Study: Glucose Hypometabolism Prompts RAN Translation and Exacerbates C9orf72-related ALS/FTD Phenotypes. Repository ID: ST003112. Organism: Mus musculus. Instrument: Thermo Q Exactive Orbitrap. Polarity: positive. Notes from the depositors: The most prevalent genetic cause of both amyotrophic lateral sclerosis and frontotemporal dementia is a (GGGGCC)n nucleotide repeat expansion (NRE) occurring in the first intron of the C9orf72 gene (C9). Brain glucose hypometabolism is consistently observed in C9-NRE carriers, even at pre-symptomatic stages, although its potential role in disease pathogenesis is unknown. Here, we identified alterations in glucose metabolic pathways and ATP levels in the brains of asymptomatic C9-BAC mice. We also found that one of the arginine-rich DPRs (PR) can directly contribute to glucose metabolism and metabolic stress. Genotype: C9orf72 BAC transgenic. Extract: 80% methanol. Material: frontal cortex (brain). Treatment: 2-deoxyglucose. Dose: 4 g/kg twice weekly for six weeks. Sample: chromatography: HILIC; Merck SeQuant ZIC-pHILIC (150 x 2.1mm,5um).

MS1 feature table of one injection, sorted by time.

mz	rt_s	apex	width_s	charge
170.128	76	5.1e4	36	-
265.176	85	4.1e4	38	-
100.112	102	2.2e5	26	-
144.927	103	4.1e4	86	-
104.107	107	1.8e5	20	-
122.547	109	5.1e4	5	-
83.062	109	3.2e4	8	-
654.329	110	4.4e4	7	-
399.249	111	1.6e5	14	-
561.856	111	8.9e4	10	-
316.283	111	5.7e4	6	-
91.110	111	4.3e4	8	-
71.154	111	3.7e4	6	-
554.174	111	3.5e4	6	-
517.829	112	4.1e5	10	2
507.074	112	4.0e5	13	-
684.427	112	4.0e5	12	3
506.823	112	3.6e5	14	2
553.687	112	3.4e5	14	-
495.816	112	2.8e5	15	-
539.842	112	2.4e5	14	2
551.099	112	1.8e5	12	-
550.848	112	1.5e5	10	2
713.779	112	1.0e5	9	3
398.240	112	6.3e4	18	-
71.191	112	6.2e4	5	-
449.347	112	5.5e4	10	-
390.210	112	4.8e4	10	-
72.785	112	4.0e4	9	-
432.236	112	3.9e4	9	-
96.002	112	3.8e4	6	-
98.393	112	3.6e4	10	-
83.828	112	3.3e4	8	-
929.572	114	4.8e5	14	2
518.080	114	3.8e5	13	2
540.093	114	3.5e5	10	-
496.067	114	3.2e5	12	-
529.087	114	3.0e5	13	-
699.103	114	2.5e5	14	3
529.337	114	2.3e5	10	-
562.106	114	2.0e5	6	-
973.598	114	1.9e5	15	2
547.008	114	1.2e5	10	-
995.611	114	1.1e5	18	2
496.568	114	8.6e4	6	-
714.781	114	8.3e4	6	-
487.972	114	8.2e4	14	3
81.270	114	7.5e4	13	-
93.556	114	7.1e4	6	-
71.154	114	6.5e4	9	-
95.947	114	5.5e4	9	-
81.383	114	5.4e4	10	-
88.608	114	4.4e4	10	-
91.053	114	4.1e4	9	-
91.166	114	3.1e4	6	-
951.585	115	3.3e5	12	2
434.310	115	2.9e5	22	1
76.380	115	2.1e5	15	-
81.271	115	1.9e5	15	-
83.717	115	1.8e5	14	-
86.163	115	1.4e5	15	-
83.773	115	1.2e5	15	-
88.609	115	1.1e5	15	-
86.219	115	1.1e5	14	-
728.453	115	1.0e5	9	3
473.299	115	9.8e4	12	-
88.665	115	9.2e4	13	-
887.552	115	8.6e4	6	-
76.378	115	7.7e4	17	-
91.111	115	7.5e4	12	-
73.933	115	7.5e4	15	-
83.716	115	7.0e4	13	-
743.128	115	6.5e4	6	-
86.162	115	5.7e4	12	-
539.326	115	5.6e4	6	-
76.434	115	5.1e4	15	-
689.907	115	5.0e4	17	-
83.772	115	4.6e4	13	-
86.217	115	4.1e4	10	-
88.663	115	3.2e4	6	-
366.283	116	2.4e5	17	-
73.934	116	2.0e5	15	-
496.318	116	1.5e5	15	-
76.435	116	1.5e5	15	-
473.633	116	1.5e5	8	3
78.881	116	1.3e5	14	-
404.218	116	1.3e5	13	-
71.544	116	1.3e5	14	-
568.696	116	1.1e5	13	-
91.055	116	1.0e5	13	-
287.148	116	8.6e4	9	-
93.501	116	7.3e4	14	-
500.377	116	6.7e4	6	-
348.200	116	6.0e4	8	-
93.557	116	5.8e4	6	-
71.599	116	5.6e4	6	-
542.351	116	5.3e4	10	-
554.001	116	5.1e4	13	-
71.543	116	5.0e4	13	-
81.326	116	4.4e4	15	-
93.500	116	3.0e4	9	-
528.836	118	2.9e5	14	-
568.362	118	2.9e5	12	-
71.488	118	2.0e5	15	-
78.826	118	2.0e5	13	-
821.513	118	1.3e5	10	-
73.990	118	1.3e5	15	-
81.327	118	1.2e5	15	-
507.575	118	1.1e5	8	-
163.111	118	9.8e4	13	-
458.622	118	9.2e4	13	-
996.614	118	8.8e4	14	-
352.231	118	8.2e4	13	-
310.257	118	8.0e4	10	-
71.487	118	7.6e4	15	-
308.205	118	7.5e4	14	-
76.491	118	6.5e4	8	-
343.187	118	6.3e4	10	-
510.310	118	6.3e4	9	-
561.349	118	6.0e4	6	-
733.932	118	5.8e4	14	-
73.988	118	5.5e4	14	-
78.937	118	5.5e4	6	-
78.880	118	5.3e4	12	-
434.947	119	3.0e5	12	3
887.051	119	1.8e5	14	-
387.191	119	1.4e5	15	-
87.044	119	1.1e5	15	-
485.060	119	1.1e5	8	-
554.021	119	8.5e4	13	-
667.894	119	8.3e4	6	-
123.080	119	8.2e4	15	-
78.824	119	7.7e4	15	-
253.178	119	7.6e4	14	-
294.226	119	7.6e4	12	-
442.335	120	3.0e5	14	-
385.297	120	2.4e5	15	-
310.221	120	1.3e5	13	-
340.268	120	9.3e4	13	-
309.129	120	8.3e4	9	-
562.356	120	6.8e4	14	-
454.299	120	6.3e4	12	-
181.122	120	6.3e4	17	-
755.945	120	5.4e4	8	-
354.283	120	5.3e4	6	-
404.205	120	5.3e4	8	-
489.312	121	3.9e5	18	2
195.137	121	2.5e5	15	-
367.267	121	1.9e5	13	-
230.174	121	1.9e5	12	-
445.286	121	1.7e5	18	-
331.299	121	9.8e4	19	-
313.197	121	8.8e4	10	-
623.396	121	8.4e4	14	-
498.325	121	5.6e4	13	-
332.295	123	4.0e5	19	1
289.236	123	2.7e5	14	-
145.122	123	1.2e5	14	-
423.273	123	1.2e5	18	-
324.237	123	1.1e5	12	-
362.164	123	1.0e5	6	-
293.194	123	1.0e5	12	-
332.154	123	9.6e4	10	-
157.122	123	8.8e4	10	-
286.273	123	8.4e4	15	-
72.071	123	7.5e4	15	-
502.646	123	6.8e4	19	-
348.148	123	6.6e4	9	-
402.247	123	6.5e4	13	-
292.174	123	5.5e4	9	-
101.059	123	4.3e4	9	-
467.299	124	2.5e5	15	2
265.200	124	1.7e5	10	-
235.153	124	1.4e5	9	-
322.184	124	1.2e5	12	-
240.231	124	9.7e4	17	-
192.174	124	8.8e4	12	-
252.180	124	8.5e4	9	-
191.163	124	8.0e4	21	-
391.207	124	6.2e4	13	-
255.156	124	6.2e4	5	-
410.273	124	5.3e4	9	-
392.174	124	5.2e4	8	-
331.208	125	4.6e5	12	1
332.314	125	3.7e5	22	-
271.114	125	3.4e5	10	-
282.226	125	1.5e5	10	-
240.180	125	1.4e5	12	-
278.159	125	1.4e5	13	-
400.289	125	1.4e5	14	-
187.096	125	1.1e5	10	-
389.249	125	1.1e5	10	-
401.260	125	8.8e4	18	-
318.138	125	8.3e4	8	-
960.589	125	7.8e4	14	-
285.145	125	6.8e4	10	-
308.269	125	5.0e4	8	-
316.159	125	4.8e4	5	-
280.114	127	3.9e5	9	-
455.187	127	3.8e5	6	-
113.059	127	3.4e5	10	-
255.062	127	1.7e5	10	-
302.143	127	1.1e5	8	-
250.177	127	9.0e4	12	-
192.137	127	7.9e4	30	-
288.164	127	7.5e4	10	-
286.148	127	7.1e4	5	-
275.148	127	6.6e4	12	-
696.433	127	6.4e4	17	-
96.063	127	6.4e4	52	-
227.163	127	5.9e4	17	-
238.179	127	5.7e4	25	-
280.174	127	5.6e4	6	-
207.158	128	3.5e5	12	-
173.080	128	3.4e5	14	-
272.133	128	2.3e5	9	-
224.185	128	2.0e5	10	-
241.104	128	1.8e5	8	-
288.252	128	1.2e5	15	-
155.070	128	8.4e4	15	-
254.210	128	6.9e4	10	-
288.267	128	6.4e4	21	-
445.788	128	6.4e4	19	-
220.169	128	4.9e4	14	-
405.244	128	4.8e4	6	-
175.132	129	2.4e5	14	-
208.169	129	1.5e5	18	-
608.382	129	1.5e5	14	-
302.267	129	1.4e5	26	-
214.179	129	1.3e5	26	-
289.140	129	9.9e4	10	-
258.154	129	9.4e4	15	-
240.195	129	9.1e4	18	-
383.262	129	7.7e4	13	-
652.408	129	7.6e4	15	-
379.247	129	7.5e4	14	-
243.206	129	7.2e4	18	-
200.164	129	6.7e4	42	-
218.153	129	6.4e4	16	-
242.174	129	5.6e4	12	-
328.195	129	5.4e4	5	-
228.158	129	4.7e4	31	-
282.190	129	4.3e4	13	-
242.122	130	1.9e5	9	-
238.098	130	1.7e5	12	-
211.132	130	9.6e4	14	-
222.184	130	9.2e4	18	-
256.138	130	7.9e4	8	-
333.317	130	7.6e4	15	-
84.057	130	6.7e4	30	-
185.114	130	6.3e4	9	-
279.092	130	5.4e4	9	-
378.195	130	4.9e4	5	-
360.321	130	4.1e4	16	-
347.202	132	4.4e5	12	1
520.331	132	4.1e5	13	1
296.169	132	2.7e5	9	-
564.356	132	2.4e5	16	1
191.127	132	2.1e5	9	-
261.132	132	2.0e5	10	-
208.154	132	1.7e5	10	-
228.143	132	1.3e5	6	-
206.153	132	1.2e5	14	-
309.236	132	9.4e4	10	-
301.124	132	8.4e4	9	-
284.169	132	7.6e4	6	-
190.122	132	7.6e4	13	-
115.075	132	7.1e4	13	-
204.138	132	6.4e4	14	-
211.117	132	6.2e4	29	-
226.158	132	5.8e4	14	-
210.184	132	5.5e4	15	-
246.169	132	5.3e4	8	-
254.174	132	4.5e4	14	-
299.160	133	1.5e5	10	-
270.190	133	1.1e5	8	-
279.143	133	1.0e5	8	-
240.143	133	9.4e4	8	-
196.169	133	8.4e4	21	-
233.098	133	7.8e4	5	-
348.185	133	7.0e4	9	-
287.243	133	6.0e4	12	-
219.083	133	3.7e4	5	-
229.190	134	2.8e5	12	-
216.195	134	1.2e5	13	-
236.164	134	1.0e5	23	-
237.169	134	9.3e4	9	-
150.127	134	5.7e4	12	-
244.130	134	4.5e4	5	-
271.151	134	4.0e4	10	-
146.117	136	1.8e5	9	-
172.132	136	1.6e5	25	-
194.153	136	1.2e5	17	-
180.101	136	1.2e5	17	-
258.278	136	7.3e4	30	-
183.101	136	6.2e4	7	-
179.127	136	5.9e4	21	-
218.138	136	5.9e4	9	-
254.159	136	5.1e4	9	-
209.164	136	4.4e4	9	-
192.101	136	3.7e4	17	-
236.127	136	3.7e4	9	-
181.169	137	3.3e5	14	-
209.138	137	2.4e5	9	-
226.164	137	2.1e5	9	-
268.174	137	1.8e5	9	-
180.138	137	1.4e5	14	-
226.179	137	1.2e5	16	-
191.142	137	1.2e5	17	-
168.138	137	1.0e5	24	-
318.174	137	9.8e4	12	-
188.106	137	7.9e4	12	-
246.152	137	7.1e4	10	-
323.130	137	6.5e4	5	-
170.153	137	6.5e4	17	-
208.132	137	6.2e4	24	-
210.148	137	6.0e4	27	-
206.138	137	5.5e4	9	-
223.168	137	4.7e4	10	-
220.132	137	4.5e4	17	-
139.050	137	4.3e4	175	-
224.083	137	3.5e4	8	-
117.091	138	1.9e5	18	-
158.117	138	1.5e5	33	-
371.226	138	9.1e4	9	-
196.117	138	7.8e4	8	-
179.091	138	5.5e4	10	-
207.148	138	5.4e4	13	-
84.080	138	5.3e4	168	-
195.185	140	2.3e5	16	-
167.154	140	1.2e5	17	-
196.132	140	7.5e4	22	-
164.073	140	7.2e4	8	-
393.208	140	5.5e4	8	-
646.399	140	4.8e4	7	-
182.153	141	3.7e5	16	1
298.215	141	2.2e5	30	1
225.195	141	1.0e5	20	-
223.153	141	9.8e4	16	-
186.148	141	5.7e4	52	-
203.138	141	5.6e4	11	-
135.101	141	5.4e4	12	-
239.211	141	4.9e4	26	-
550.341	141	3.9e4	8	-
88.112	141	3.4e4	30	-
239.174	141	3.3e4	30	-
223.216	141	3.2e4	13	-
327.200	142	3.3e5	11	1
165.112	142	1.7e5	8	-
349.182	142	1.2e5	8	-
279.104	142	8.5e4	8	-
182.138	142	8.0e4	8	-
288.164	142	7.9e4	9	-
293.119	142	7.5e4	7	-
506.315	142	7.4e4	11	-
274.149	142	6.6e4	7	-
602.373	142	6.2e4	14	-
176.106	142	6.2e4	16	-
167.117	142	5.3e4	73	-
229.154	142	5.3e4	14	-
365.156	142	4.3e4	5	-
198.127	142	3.9e4	21	-
201.138	142	3.7e4	28	-
267.179	143	4.2e5	11	1
284.206	143	3.2e5	11	-
289.161	143	2.2e5	11	-
187.122	143	1.2e5	17	-
558.346	143	1.1e5	13	-
182.117	143	8.3e4	28	-
388.234	143	6.5e4	8	-
219.112	143	4.9e4	12	-
308.220	143	3.8e4	11	-
156.138	145	2.3e5	16	-
166.122	145	1.8e5	21	-
514.320	145	1.1e5	13	-
153.101	145	9.0e4	39	-
468.242	145	3.8e4	5	-
162.091	146	7.4e4	17	-
326.197	146	7.2e4	9	-
178.122	146	6.5e4	28	-
344.209	146	6.0e4	11	-
173.107	146	5.8e4	13	-
174.091	146	4.1e4	23	-
215.138	146	4.1e4	36	-
148.075	146	3.2e4	9	-
322.909	146	3.1e4	29	-
462.289	147	8.0e4	13	-
200.236	147	7.1e4	20	-
258.154	147	5.1e4	7	-
321.146	147	3.7e4	7	-
249.093	149	2.8e5	8	-
370.257	149	2.0e5	13	1
305.156	149	1.7e5	9	-
470.294	149	1.0e5	12	-
244.138	149	1.0e5	8	-
227.112	149	5.9e4	7	-
263.109	149	5.8e4	8	-
241.127	149	4.3e4	8	-
131.117	149	3.1e4	13	-
189.123	149	3.1e4	5	-
